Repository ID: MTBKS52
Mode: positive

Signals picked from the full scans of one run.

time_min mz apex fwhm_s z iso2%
18.17 131.973 2.0e1 8 - -
18.17 480.694 1.4e1 5 - -
18.17 140.956 1.4e1 4 - -
18.17 165.953 9.6e0 4 - -
18.17 155.998 8.1e0 4 - -
18.19 100.512 1.8e1 8 - -
18.19 118.946 1.0e1 5 - -
18.20 144.937 1.5e1 10 - -
18.20 130.009 1.0e1 8 - -
18.20 105.962 9.1e0 3 - -
18.20 572.625 8.1e0 4 - -
18.21 408.764 3.7e1 4 - -
18.21 509.680 1.6e1 2 - -
18.21 112.020 1.6e1 6 - -
18.21 101.970 6.8e0 6 - -
18.21 217.851 1.4e1 8 - -
18.21 195.919 1.1e1 6 - -
18.21 512.775 6.6e0 3 - -
18.23 186.955 5.5e1 9 - -
18.23 117.939 2.9e1 2 - -
18.23 185.916 8.1e0 3 - -
18.24 247.865 1.5e1 4 - -
18.25 385.763 8.1e0 4 - -
18.27 154.985 6.0e1 5 - -
18.27 193.919 5.8e1 9 - -
18.27 414.731 2.8e1 8 - -
18.27 124.962 7.1e0 5 - -
18.27 111.977 4.6e1 11 - -
18.27 126.981 1.0e1 5 - -
18.28 102.019 7.9e0 6 - -
18.29 129.959 8.1e0 6 - -
18.30 165.445 1.9e1 4 - -
18.30 244.855 1.6e1 8 - -
18.30 149.955 1.3e1 4 - -
18.30 131.975 1.2e1 4 - -
18.31 406.767 8.8e0 6 - -
18.32 159.968 4.3e1 11 - -
18.32 263.858 3.2e1 12 - -
18.32 118.946 2.6e1 3 - -
18.32 146.941 1.8e1 6 - -
18.32 108.967 9.5e0 12 - -
18.32 512.785 7.1e0 3 - -
18.32 117.939 3.2e1 18 - -
18.32 158.012 1.3e1 5 - -
18.32 453.770 1.1e1 4 - -
18.33 408.772 3.1e1 8 - -
18.33 100.936 1.6e1 7 - -
18.33 140.957 1.2e1 4 - -
18.33 135.946 1.0e1 6 - -
18.34 102.016 1.4e1 4 - -
18.34 131.933 1.4e1 3 - -
18.36 117.969 9.8e0 6 - -
18.36 129.969 9.1e0 5 - -
18.36 107.959 8.1e0 6 - -
18.38 126.971 1.2e1 6 - -
18.38 294.845 6.1e0 6 - -
18.38 139.965 5.2e1 5 - -
18.38 137.972 1.1e1 7 - -
18.38 138.979 7.1e0 6 - -
18.39 128.954 6.0e1 4 - -
18.40 338.831 2.3e1 5 - -
18.41 100.516 9.8e0 3 - -
18.42 182.977 4.8e1 4 - -
18.42 156.963 9.1e0 4 - -
18.43 158.004 1.6e1 3 - -
18.44 241.879 2.2e1 5 - -
18.44 146.944 1.9e1 4 - -
18.44 281.878 7.1e0 4 - -
18.44 415.738 7.1e0 5 - -
18.45 408.767 1.9e1 6 - -
18.45 410.772 1.1e1 5 - -
18.46 184.982 1.4e1 13 - -
18.47 310.843 1.5e1 5 - -
18.47 100.937 1.4e1 7 - -
18.47 363.779 1.3e1 3 - -
18.47 236.949 1.3e1 4 - -
18.48 338.821 1.6e1 4 - -
18.48 412.735 7.2e0 3 - -
18.48 105.958 6.5e0 3 - -
18.49 126.973 8.0e0 3 - -
18.49 144.940 6.4e0 2 - -
18.51 139.966 4.4e1 3 - -
18.51 114.972 2.6e1 5 - -
18.52 130.013 9.1e0 6 - -
18.53 263.858 2.3e1 5 - -
18.53 158.007 1.5e1 5 - -
18.53 102.021 8.1e0 8 - -
18.54 262.854 1.3e1 7 - -
18.54 100.515 8.1e0 4 - -
18.55 291.854 1.0e1 4 - -
18.57 146.941 3.0e1 7 - -
18.58 115.943 8.1e0 8 - -
18.59 186.957 3.2e1 6 - -
18.60 114.970 2.2e1 8 - -
18.60 115.974 1.2e1 4 - -
18.61 184.985 8.1e0 3 - -
18.62 145.936 4.7e1 8 - -
18.63 275.886 7.1e0 5 - -
18.64 135.948 2.6e1 15 - -
18.64 193.919 1.7e1 3 - -
